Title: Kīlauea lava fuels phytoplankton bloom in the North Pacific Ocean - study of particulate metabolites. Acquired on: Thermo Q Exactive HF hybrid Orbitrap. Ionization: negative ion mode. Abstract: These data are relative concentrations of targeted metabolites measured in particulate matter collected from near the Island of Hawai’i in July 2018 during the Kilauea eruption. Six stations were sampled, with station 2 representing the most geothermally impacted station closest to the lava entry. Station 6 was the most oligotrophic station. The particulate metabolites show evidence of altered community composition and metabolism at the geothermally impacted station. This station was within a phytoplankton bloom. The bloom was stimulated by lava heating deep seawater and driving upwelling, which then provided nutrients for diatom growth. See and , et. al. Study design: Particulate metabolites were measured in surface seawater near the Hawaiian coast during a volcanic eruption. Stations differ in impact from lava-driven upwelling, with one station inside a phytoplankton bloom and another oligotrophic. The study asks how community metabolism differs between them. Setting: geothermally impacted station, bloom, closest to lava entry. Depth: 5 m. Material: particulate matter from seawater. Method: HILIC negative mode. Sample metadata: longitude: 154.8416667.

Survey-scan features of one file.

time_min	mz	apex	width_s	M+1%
13.46	60.9743	1.3e5	24	-
13.46	223.7980	1.1e5	23	-
13.47	174.9405	9.3e4	50	-
13.47	215.7810	7.5e4	5	-
13.47	121.0434	6.6e4	18	-
13.49	199.1700	9.5e4	84	-
13.49	238.9077	8.3e4	48	-
13.49	112.9982	5.9e4	12	-
13.50	166.0502	6.8e4	6	-
13.50	172.9763	6.7e4	22	-
13.52	92.0495	1.1e5	107	-
13.52	322.0452	9.8e4	16	-
13.52	239.1404	7.9e4	8	-
13.53	61.0269	2.0e5	42	-
13.53	109.0398	1.3e5	10	-
13.53	152.0346	1.1e5	144	-
13.53	132.0557	8.7e4	8	-
13.53	170.9963	7.5e4	24	-
13.55	107.0353	1.7e5	5	-
13.56	214.0806	2.1e5	48	-
13.56	150.9374	8.5e4	29	-
13.58	61.1146	3.6e5	16	-
13.58	60.8695	3.3e5	20	-
13.58	116.9335	2.0e5	103	-
13.58	129.0548	6.8e4	13	-
13.58	232.9247	6.4e4	16	-
13.58	353.8504	5.9e4	8	-
13.58	168.9247	5.9e4	6	-
13.61	137.9397	8.3e4	52	-
13.61	224.9272	6.4e4	13	-
13.63	111.0189	7.4e4	7	-
13.63	207.9532	7.0e4	20	-
13.64	103.0026	2.5e5	9	-
13.64	206.1629	5.9e4	13	-
13.66	60.9667	2.3e5	11	-
13.66	350.8678	2.0e5	23	-
13.67	214.0815	1.8e5	5	-
13.67	60.9475	1.7e5	14	-
13.67	115.0027	1.2e5	19	-
13.67	351.0414	7.6e4	8	-
